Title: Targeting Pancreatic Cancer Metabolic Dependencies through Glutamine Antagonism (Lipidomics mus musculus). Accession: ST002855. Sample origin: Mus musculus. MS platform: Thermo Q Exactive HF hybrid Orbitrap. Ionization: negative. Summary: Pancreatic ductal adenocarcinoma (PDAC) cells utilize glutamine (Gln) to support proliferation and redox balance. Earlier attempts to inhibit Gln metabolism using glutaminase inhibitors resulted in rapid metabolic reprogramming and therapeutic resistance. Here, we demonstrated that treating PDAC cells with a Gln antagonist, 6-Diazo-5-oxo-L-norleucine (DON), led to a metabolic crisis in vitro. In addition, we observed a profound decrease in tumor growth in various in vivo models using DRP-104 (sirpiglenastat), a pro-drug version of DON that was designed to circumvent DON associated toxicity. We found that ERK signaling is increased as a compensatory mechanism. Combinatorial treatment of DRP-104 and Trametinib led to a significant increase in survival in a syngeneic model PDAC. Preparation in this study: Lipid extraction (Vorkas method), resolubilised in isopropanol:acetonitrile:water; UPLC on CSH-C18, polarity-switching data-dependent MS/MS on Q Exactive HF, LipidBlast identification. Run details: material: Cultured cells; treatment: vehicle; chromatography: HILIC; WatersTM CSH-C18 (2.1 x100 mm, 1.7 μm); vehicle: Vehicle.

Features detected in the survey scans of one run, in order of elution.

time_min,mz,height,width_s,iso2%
0.13,1365.977,6.2e4,11,5
0.13,1265.984,4.2e4,11,-
0.13,1165.990,2.3e4,11,-
0.13,379.109,1.9e4,7,-
0.13,660.960,1.5e4,6,-
0.13,430.977,1.3e4,7,-
0.13,596.964,1.2e4,6,-
0.13,377.109,1.2e4,7,-
0.13,494.974,1.0e4,7,-
0.13,475.001,9.7e3,11,-
0.13,380.111,9.7e3,7,-
0.13,500.999,7.0e3,12,-
0.15,1665.960,4.8e4,10,7
0.15,377.273,4.6e4,60,-
0.15,1765.953,2.7e4,11,-
0.15,1865.947,1.1e4,11,-
0.18,492.110,3.1e4,6,-
0.18,494.107,2.6e4,6,-
0.31,1479.988,7.0e3,26,-
0.38,420.966,9.7e3,46,-
0.38,378.277,8.4e3,61,-
0.42,367.151,7.0e3,13,-
0.47,362.123,3.2e4,4,-
0.47,593.162,9.8e3,5,-
0.49,352.979,9.9e3,49,-
0.58,434.982,9.9e3,46,-
0.71,385.308,1.2e4,4,-
0.73,366.994,8.7e3,46,-
0.82,411.324,1.1e4,5,-
0.84,350.936,8.1e3,34,-
0.86,494.971,6.8e3,43,-
0.93,508.986,7.2e3,45,-
0.93,539.860,7.1e3,8,-
0.93,553.876,6.5e3,7,-
0.97,412.967,6.6e3,48,-
0.99,473.283,2.0e4,4,-
0.99,358.995,1.7e4,42,-
0.99,426.983,1.3e4,48,-
1.06,440.999,1.2e4,45,-
1.10,386.018,4.2e4,4,-
1.10,686.017,3.7e4,7,-
1.10,443.976,2.7e4,8,-
1.10,501.935,1.3e4,10,-
1.12,404.015,1.9e4,7,-
1.12,662.104,1.8e4,9,-
1.12,613.141,1.5e4,7,-
1.12,778.022,1.2e4,5,-
1.12,688.013,1.2e4,4,-
1.12,664.120,1.1e4,8,-
1.12,780.018,1.0e4,5,-
1.12,376.791,7.4e3,8,-
1.15,540.055,4.0e4,8,-
1.15,698.080,3.6e4,7,36
1.15,371.060,3.5e4,5,-
1.15,720.062,2.9e4,8,36
1.15,360.072,2.6e4,5,-
1.15,565.049,2.0e4,7,-
1.15,411.110,1.9e4,7,-
1.15,378.098,1.6e4,5,-
1.15,576.032,1.5e4,5,-
1.15,352.214,1.4e4,7,-
1.15,357.062,1.0e4,5,-
1.15,399.047,7.9e3,5,-
1.17,580.166,6.4e4,5,-
1.17,371.157,2.6e4,6,-
1.17,357.142,2.4e4,7,-
1.17,742.220,2.4e4,5,-
1.17,385.076,1.3e4,5,-
1.17,371.105,1.2e4,5,-
1.17,480.121,1.1e4,5,-
1.17,534.285,6.5e3,7,-
1.19,467.946,4.8e4,5,-
1.19,379.083,3.7e4,4,-
1.19,407.990,3.5e4,5,-
1.19,385.173,1.8e4,5,-
1.19,379.102,1.5e4,4,-
1.19,390.171,8.7e3,5,-
1.25,471.008,4.6e4,5,-
1.25,389.006,4.4e4,5,-
1.25,485.024,3.9e4,5,-
1.25,538.996,2.9e4,9,-
1.25,621.000,2.9e4,8,-
1.25,430.969,2.8e4,4,-
1.25,580.961,2.8e4,6,-
1.25,635.015,2.5e4,5,-
1.25,634.933,2.4e4,9,-
1.25,716.936,2.4e4,4,-
1.25,664.922,2.4e4,6,-
1.25,648.948,2.3e4,6,-
1.25,662.965,2.3e4,6,-
1.25,456.993,2.1e4,9,-
1.25,717.019,2.0e4,6,-
1.25,746.926,1.8e4,6,-
1.25,374.990,1.8e4,10,-
1.25,784.924,1.8e4,9,-
1.25,552.929,1.8e4,8,-
1.25,730.952,1.7e4,6,-
1.25,606.984,1.7e4,9,-
1.25,688.987,1.7e4,9,-
1.25,785.006,1.6e4,10,-
1.25,582.919,1.5e4,8,-
1.25,770.991,1.3e4,8,-
1.25,798.940,1.2e4,8,-
1.25,514.931,1.2e4,9,-
1.25,408.143,1.1e4,44,-
1.25,732.911,1.1e4,9,-
1.25,868.968,1.0e4,8,-
1.25,418.995,8.6e3,10,-
1.27,836.999,6.7e4,6,-
1.27,403.021,6.0e4,5,-
1.27,851.014,4.5e4,4,-
1.27,444.084,4.5e4,5,-
1.27,890.971,4.1e4,6,-
1.27,362.081,4.1e4,8,-
1.27,417.037,4.1e4,6,-
1.27,866.988,4.0e4,6,-
1.27,430.068,3.9e4,5,-
1.27,553.011,3.8e4,5,-
1.27,650.968,3.1e4,5,-
1.27,486.962,2.9e4,5,-
1.27,567.027,2.3e4,5,-
1.27,703.002,2.3e4,5,-
1.27,512.071,2.2e4,5,-
1.27,416.053,2.1e4,5,-
1.27,498.056,2.1e4,5,-
1.27,986.990,2.0e4,5,-
1.27,972.974,1.9e4,5,-
1.27,568.986,1.9e4,8,-
1.27,650.989,1.8e4,5,-
1.27,505.375,1.6e4,9,-
1.27,1040.961,1.6e4,5,-
1.27,718.977,1.6e4,9,-
1.27,732.993,1.4e4,6,-
1.27,800.980,1.4e4,6,-
1.27,486.983,1.3e4,10,-
1.27,884.920,1.3e4,5,-
1.27,413.970,1.3e4,8,-
1.27,580.060,1.2e4,5,-
1.27,404.980,1.2e4,9,-
1.27,880.941,1.1e4,6,-
1.27,636.974,9.9e3,10,-
1.27,854.953,9.7e3,6,-
1.27,690.945,8.6e3,8,-
1.27,540.954,6.8e3,9,-
1.30,892.929,6.7e4,6,-
1.30,704.940,6.2e4,5,-
1.30,920.960,6.2e4,5,-
1.30,786.944,5.0e4,5,-
1.30,540.934,4.8e4,8,-
1.30,854.931,4.8e4,6,-
1.30,636.953,4.7e4,5,-
1.30,904.987,4.7e4,5,-
1.30,988.947,4.4e4,5,-
1.30,934.976,4.3e4,5,-
1.30,554.949,4.3e4,6,-
1.30,718.956,4.1e4,5,-
1.30,974.932,3.8e4,6,-
1.30,922.918,3.7e4,6,-
1.30,876.955,3.7e4,8,-
1.30,1002.962,3.5e4,5,-
1.30,568.965,3.3e4,5,-
1.30,862.940,3.2e4,6,-
1.30,868.947,3.2e4,5,-
1.30,800.959,3.2e4,5,-
1.30,990.905,2.9e4,6,-
1.30,919.003,2.8e4,5,-
1.30,1056.935,2.8e4,5,-
1.30,958.959,2.7e4,6,-
1.30,472.946,2.6e4,6,-
1.30,936.934,2.6e4,6,-
1.30,1042.920,2.5e4,6,-
1.30,1070.949,2.0e4,5,-
1.30,1004.921,2.0e4,4,-
1.30,856.889,2.0e4,6,-
1.30,870.905,1.9e4,5,-
1.30,1058.892,1.7e4,5,-
1.30,1072.908,1.7e4,5,-
1.30,950.950,1.7e4,5,-
1.30,1028.905,1.6e4,5,-
1.30,944.943,1.6e4,6,-
1.30,1124.923,1.5e4,4,-
1.30,884.942,1.5e4,5,-
1.30,1044.878,1.4e4,6,-
1.30,802.918,1.2e4,5,-
1.30,814.914,1.2e4,9,-
1.30,866.927,1.1e4,8,-
1.30,395.125,9.7e3,21,-
1.30,583.002,9.1e3,9,-
1.30,406.142,7.3e3,47,-
1.32,772.928,5.6e4,6,-
1.32,676.909,5.6e4,7,-
1.32,758.913,5.4e4,8,-
1.32,608.922,5.2e4,8,-
1.32,794.952,5.1e4,6,-
1.32,840.916,4.9e4,6,-
1.32,622.937,4.9e4,6,-
1.32,360.953,4.5e4,8,-
1.32,908.903,4.5e4,6,-
1.32,878.914,4.4e4,8,-
1.32,826.900,4.1e4,7,-
1.32,894.887,3.8e4,5,-
1.32,409.141,3.7e4,31,-
1.32,960.917,2.8e4,6,-
1.32,946.901,2.6e4,6,-
1.32,698.933,2.3e4,8,-
1.32,864.897,2.3e4,5,-
1.32,780.937,2.3e4,8,-
1.32,976.890,2.2e4,6,-
1.32,706.899,1.7e4,5,-
1.32,414.925,1.6e4,8,-
1.32,774.887,1.6e4,8,-
1.32,924.876,1.5e4,5,-
1.32,692.883,1.5e4,7,-
1.32,1096.893,1.5e4,7,-
1.32,842.875,1.4e4,9,-
1.32,844.920,1.3e4,9,-
1.32,910.862,1.2e4,8,-
1.32,788.902,1.2e4,8,-
1.32,624.896,1.1e4,7,-
1.32,1012.930,1.1e4,6,-
1.32,718.894,9.8e3,12,-
1.32,818.913,9.4e3,8,-
1.32,930.927,9.2e3,6,-
1.32,800.898,8.6e3,9,-
1.32,832.930,7.0e3,8,-
1.34,646.920,6.4e4,7,-
1.34,496.928,5.7e4,8,-
1.34,428.941,5.5e4,8,-
1.34,796.911,5.3e4,7,-
1.34,712.949,5.1e4,8,-
1.34,744.897,4.2e4,7,-
1.34,548.942,4.2e4,7,-
1.34,398.951,3.8e4,8,-
1.34,526.918,3.7e4,7,-
1.34,564.916,3.7e4,7,-
1.34,594.906,3.6e4,8,-
1.34,714.907,3.2e4,7,-
1.34,812.884,3.0e4,7,-
1.34,662.893,2.8e4,8,-
1.34,466.939,2.4e4,8,-
1.34,632.904,2.4e4,5,-
1.34,407.140,2.3e4,46,-
1.34,458.931,1.9e4,8,-
1.34,730.881,1.9e4,7,-
1.34,782.895,1.8e4,5,-
1.34,512.902,1.8e4,5,-
1.34,616.930,1.6e4,7,-
1.34,405.141,1.5e4,25,-
1.34,580.890,1.4e4,5,-
1.34,798.869,1.4e4,5,-
1.34,760.872,1.2e4,9,-
1.34,622.958,1.1e4,10,-
1.34,772.949,9.4e3,9,-
1.34,702.921,8.0e3,10,-
1.34,472.967,7.7e3,5,-
1.36,554.970,1.3e4,10,-
1.36,568.904,7.8e3,4,-
1.36,393.125,7.2e3,17,-
1.36,636.891,7.2e3,4,-
1.36,620.918,7.0e3,4,-
1.36,674.972,6.5e3,4,-
1.38,517.203,1.5e4,8,-
1.38,373.106,7.7e3,4,-
1.40,404.187,1.9e4,11,-
1.45,354.948,1.9e4,4,-
1.45,398.882,1.2e4,5,-
1.49,354.062,1.1e4,48,-
1.51,378.154,1.6e4,8,-
1.51,361.164,9.9e3,8,-
1.51,375.179,8.2e3,8,-
1.51,405.190,7.4e3,13,-
1.54,374.245,3.6e4,8,-
1.56,382.131,4.7e4,9,4
1.56,365.141,3.3e4,8,-
1.56,355.112,2.2e4,9,31
1.56,417.103,1.4e4,8,-
1.56,447.144,1.2e4,16,-
1.56,409.167,9.3e3,16,-
1.56,437.241,7.9e3,8,-
1.58,477.269,1.9e4,9,-
1.58,501.135,1.3e4,21,-
1.60,362.163,2.3e4,10,-
1.60,397.134,8.2e3,10,-
1.64,564.262,1.1e4,8,-
1.67,569.274,2.2e4,9,-
1.67,397.109,1.4e4,20,-
1.67,519.118,7.7e3,9,-
1.67,643.291,7.6e3,8,-
1.67,421.156,7.3e3,9,-
1.69,369.128,5.9e4,9,40
1.69,431.118,4.0e4,9,8
1.69,461.160,4.0e4,9,-
1.69,359.188,2.3e4,17,7
1.69,543.163,2.0e4,21,-
1.69,645.328,2.0e4,8,-
1.69,423.183,1.8e4,8,-
1.69,529.147,1.5e4,9,-
1.69,611.151,9.8e3,12,-
1.69,453.101,9.6e3,8,-
1.69,441.191,8.3e3,16,-
1.69,478.150,8.0e3,9,-
1.69,663.293,7.9e3,10,-
1.69,431.128,7.8e3,9,23
1.71,619.290,2.7e4,9,-
1.71,451.131,1.2e4,10,28
1.71,625.359,7.3e3,7,-
1.71,535.104,6.8e3,9,-
1.71,539.860,6.4e3,29,-
1.75,373.203,2.0e4,22,-
1.75,376.178,1.9e4,12,-
1.78,593.162,2.0e4,17,-
1.80,595.290,1.7e4,10,-
1.82,382.276,1.1e4,8,-
1.84,388.156,2.7e4,9,-
1.84,625.167,1.1e4,21,-
1.84,390.323,1.0e4,8,-
1.84,533.134,6.7e3,20,-
1.86,383.143,6.7e4,9,33
1.86,475.175,4.9e4,10,6
1.86,445.134,4.4e4,9,10
1.86,673.359,2.6e4,8,-
1.86,557.179,2.6e4,12,-
1.86,465.146,1.3e4,9,42
1.86,437.199,1.2e4,9,-
1.86,549.119,8.3e3,12,-
1.86,467.116,8.0e3,9,-
1.86,651.377,6.6e3,8,-
1.88,489.191,3.9e4,10,-
1.88,639.182,1.4e4,9,-
1.88,492.166,1.1e4,10,-
1.88,468.121,8.9e3,9,-
1.88,455.207,7.4e3,12,-
1.88,483.174,7.4e3,9,-
1.88,530.112,7.3e3,9,-
1.88,525.075,6.9e3,9,39
1.88,547.150,6.7e3,9,37
1.91,387.219,1.6e4,21,-
1.91,445.144,9.0e3,10,-
1.91,503.093,7.3e3,9,-
1.93,381.280,3.5e4,8,-
1.93,390.194,1.5e4,12,-
1.97,485.283,1.4e4,9,-
1.99,485.069,1.9e4,9,-
1.99,394.148,7.3e3,13,-
2.01,621.305,6.3e4,9,-
2.01,387.026,1.2e4,9,-
2.01,376.226,1.1e4,10,-
2.01,352.978,1.1e4,13,-
2.01,525.844,1.1e4,6,-
2.01,831.555,9.7e3,6,-
2.01,352.213,9.2e3,11,-
2.01,433.336,9.0e3,13,-
2.01,426.933,8.9e3,8,-
2.01,532.926,7.4e3,10,-
2.03,384.268,6.5e4,8,29
2.03,398.283,5.5e4,9,37
2.03,411.287,5.3e4,6,-
2.03,455.313,3.7e4,6,-
2.03,449.313,3.5e4,8,-
2.03,425.302,3.2e4,6,-
2.03,373.011,2.8e4,13,-
2.03,438.323,2.3e4,6,-
2.03,505.376,1.8e4,11,-
2.03,757.611,1.8e4,4,-
2.03,491.360,1.7e4,9,-
2.03,401.258,1.7e4,9,-
2.03,441.297,1.5e4,6,-
2.03,437.080,1.4e4,6,-
2.03,373.045,1.4e4,9,-
2.03,564.259,1.3e4,9,-
2.03,452.338,1.3e4,6,-
2.03,358.151,1.2e4,9,-
2.03,446.268,1.1e4,6,-
2.03,424.307,1.0e4,8,-
2.03,460.284,1.0e4,5,-
2.03,448.997,9.8e3,10,-
2.03,626.480,9.8e3,6,-
2.03,640.496,8.2e3,6,-
2.03,521.276,8.2e3,8,-
2.03,446.259,8.1e3,6,-
2.03,460.274,8.1e3,8,-
2.06,571.289,4.5e4,9,-
2.06,702.515,3.6e4,6,-
2.06,688.499,2.9e4,8,-
2.06,550.244,2.3e4,9,-
2.06,705.489,2.2e4,8,-
2.06,421.300,1.8e4,9,-
2.06,455.014,1.6e4,11,-
2.06,434.981,1.6e4,10,-
2.06,438.265,1.5e4,8,-
2.06,525.264,1.2e4,9,-
2.06,419.320,1.1e4,8,-
2.06,439.282,1.1e4,5,-
2.06,770.502,1.0e4,6,-
2.06,463.249,9.7e3,8,-
2.06,375.985,9.5e3,15,-
2.06,447.064,9.5e3,9,-
2.06,374.239,9.4e3,6,-
2.06,678.470,8.7e3,8,-
2.06,421.330,7.8e3,6,-
